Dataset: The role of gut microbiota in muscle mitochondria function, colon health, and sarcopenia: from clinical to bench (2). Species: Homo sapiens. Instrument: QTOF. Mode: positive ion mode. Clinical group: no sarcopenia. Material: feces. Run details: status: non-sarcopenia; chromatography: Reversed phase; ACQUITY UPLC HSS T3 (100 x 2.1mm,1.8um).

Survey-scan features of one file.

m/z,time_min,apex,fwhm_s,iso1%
472.292,4.48,5.6e2,2,-
220.127,4.49,1.5e3,3,-
782.473,4.49,1.1e3,4,59
423.213,4.49,7.6e2,3,-
445.195,4.49,6.8e2,3,-
304.121,4.49,5.6e2,3,-
323.162,4.49,4.8e2,2,-
446.258,4.49,4.7e2,3,-
258.129,4.49,4.3e2,2,-
135.098,4.49,4.1e2,2,-
130.159,4.49,4.0e2,39,-
451.209,4.50,5.3e2,3,-
282.139,4.50,4.5e2,4,-
333.181,4.51,9.3e2,7,28
306.264,4.51,3.4e2,2,-
406.258,4.51,3.0e2,2,-
577.366,4.51,8.6e2,3,48
804.486,4.51,7.6e2,4,78
579.844,4.51,6.1e2,2,77
806.964,4.51,5.7e2,4,-
373.173,4.51,4.6e2,11,-
146.060,4.51,4.1e2,2,-
281.135,4.51,3.0e2,14,-
607.311,4.53,1.6e3,9,28
94.041,4.53,4.2e2,21,-
251.126,4.53,4.2e2,16,-
281.175,4.53,4.1e2,5,-
221.114,4.53,4.1e2,5,-
469.137,4.53,3.6e2,2,-
332.206,4.53,3.3e2,11,-
355.165,4.53,3.1e2,3,-
132.102,4.53,2.8e2,7,-
807.465,4.54,5.4e2,4,-
227.126,4.54,4.9e2,7,-
95.086,4.54,3.5e2,3,-
367.209,4.55,6.0e2,5,-
828.976,4.55,4.3e2,3,93
399.320,4.55,3.6e2,5,-
262.981,4.55,3.5e2,8,-
599.379,4.56,8.7e2,3,71
601.857,4.56,7.1e2,2,59
826.498,4.56,6.2e2,3,85
377.279,4.56,3.9e2,4,-
146.118,4.56,2.6e2,4,-
294.136,4.56,1.1e3,3,-
309.205,4.56,7.1e2,11,-
323.125,4.56,5.2e2,2,-
351.191,4.56,4.0e2,4,-
99.044,4.56,3.1e2,9,-
479.308,4.57,7.8e2,2,-
235.132,4.57,4.6e2,38,-
225.148,4.57,3.2e2,8,-
307.152,4.57,3.1e2,3,-
639.301,4.58,7.5e2,8,43
448.223,4.58,5.2e2,7,-
850.990,4.58,4.6e2,2,-
221.116,4.58,3.7e2,4,-
565.368,4.58,3.2e2,8,-
127.076,4.58,2.8e2,8,-
155.974,4.58,2.5e2,7,-
292.227,4.59,1.1e3,3,-
448.341,4.59,5.1e2,5,-
848.511,4.59,4.7e2,3,83
411.285,4.59,3.9e2,2,-
365.194,4.59,2.8e2,3,-
621.393,4.60,7.4e2,3,66
181.024,4.60,6.3e2,4,-
430.330,4.60,5.6e2,4,-
416.300,4.60,5.2e2,3,-
623.871,4.60,4.6e2,3,-
133.086,4.60,3.7e2,4,-
689.313,4.61,1.3e3,2,44
648.337,4.61,7.8e2,4,43
375.111,4.61,7.0e2,3,-
736.369,4.61,6.2e2,3,-
206.190,4.61,4.6e2,6,-
148.076,4.61,4.1e2,2,-
621.326,4.61,3.4e2,3,-
357.119,4.61,1.6e3,3,-
224.092,4.61,1.6e3,5,-
477.140,4.61,1.5e3,5,21
194.081,4.61,1.4e3,3,-
301.154,4.61,1.3e3,3,-
166.087,4.61,1.1e3,3,-
667.331,4.61,9.3e2,2,-
151.096,4.61,8.5e2,4,-
349.176,4.61,8.2e2,6,-
371.158,4.61,8.1e2,5,-
675.276,4.61,7.0e2,2,-
871.027,4.61,3.8e2,2,-
587.292,4.62,1.4e3,2,-
95.085,4.62,4.2e2,3,-
323.184,4.62,2.8e2,3,-
247.154,4.63,1.1e3,2,-
165.128,4.63,1.0e3,3,-
285.104,4.63,8.8e2,3,-
303.170,4.63,8.7e2,5,-
183.138,4.63,6.8e2,3,-
720.358,4.63,5.8e2,3,-
147.117,4.63,5.7e2,2,-
